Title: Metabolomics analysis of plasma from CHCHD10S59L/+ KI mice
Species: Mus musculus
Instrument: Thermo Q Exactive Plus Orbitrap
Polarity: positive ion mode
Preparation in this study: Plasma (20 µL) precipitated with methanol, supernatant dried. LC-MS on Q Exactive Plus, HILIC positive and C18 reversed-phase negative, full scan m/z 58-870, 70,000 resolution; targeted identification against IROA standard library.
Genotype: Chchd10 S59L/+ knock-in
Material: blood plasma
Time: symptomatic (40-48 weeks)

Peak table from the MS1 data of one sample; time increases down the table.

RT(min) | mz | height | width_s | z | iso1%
14.67 | 769.245 | 6.7e5 | 11 | - | -
14.67 | 256.095 | 2.6e6 | 7 | 1 | 10
14.67 | 86.061 | 7.2e5 | 3 | - | -
14.67 | 346.235 | 4.0e5 | 5 | - | -
14.69 | 88.076 | 1.2e6 | 7 | - | -
14.69 | 88.040 | 5.8e5 | 4 | - | -
14.69 | 60.045 | 5.5e5 | 3 | - | -
14.70 | 132.077 | 4.0e5 | 2 | - | -
14.70 | 132.066 | 2.5e6 | 4 | - | -
14.70 | 102.056 | 1.7e6 | 4 | - | -
14.72 | 456.201 | 1.5e6 | 5 | - | -
14.73 | 83.061 | 1.1e6 | 9 | - | -
14.73 | 88.040 | 6.1e5 | 1 | - | -
14.73 | 102.055 | 1.8e6 | 3 | - | -
14.74 | 132.066 | 2.8e6 | 5 | - | -
14.74 | 88.040 | 5.2e5 | 1 | - | -
14.75 | 316.729 | 1.5e6 | 4 | 2 | 37
14.75 | 74.061 | 6.9e5 | 19 | - | -
14.75 | 175.145 | 4.5e5 | 4 | 1 | 19
14.75 | 291.131 | 4.4e5 | 4 | - | -
14.76 | 88.076 | 1.2e6 | 2 | - | -
14.76 | 86.061 | 7.4e5 | 14 | - | -
14.77 | 144.066 | 1.2e6 | 6 | - | -
14.78 | 106.087 | 1.3e6 | 3 | - | -
14.78 | 129.103 | 6.1e5 | 7 | - | -
14.78 | 60.045 | 4.9e5 | 4 | - | -
14.78 | 112.979 | 8.6e5 | 22 | - | -
14.79 | 88.040 | 6.3e5 | 3 | - | -
14.79 | 162.113 | 2.1e6 | 1 | - | -
14.79 | 144.102 | 5.9e5 | 2 | - | -
14.79 | 351.014 | 4.5e5 | 2 | - | -
14.79 | 349.019 | 1.4e6 | 2 | - | -
14.79 | 132.077 | 1.4e6 | 1 | - | -
14.79 | 104.108 | 1.2e6 | 2 | - | -
14.79 | 204.124 | 8.5e5 | 1 | - | -
14.79 | 114.067 | 8.5e5 | 1 | - | -
14.79 | 223.989 | 6.2e5 | 1 | - | -
14.79 | 81.045 | 3.9e5 | 1 | - | -
14.80 | 88.076 | 1.4e6 | 11 | - | -
14.80 | 61.041 | 6.7e5 | 4 | - | -
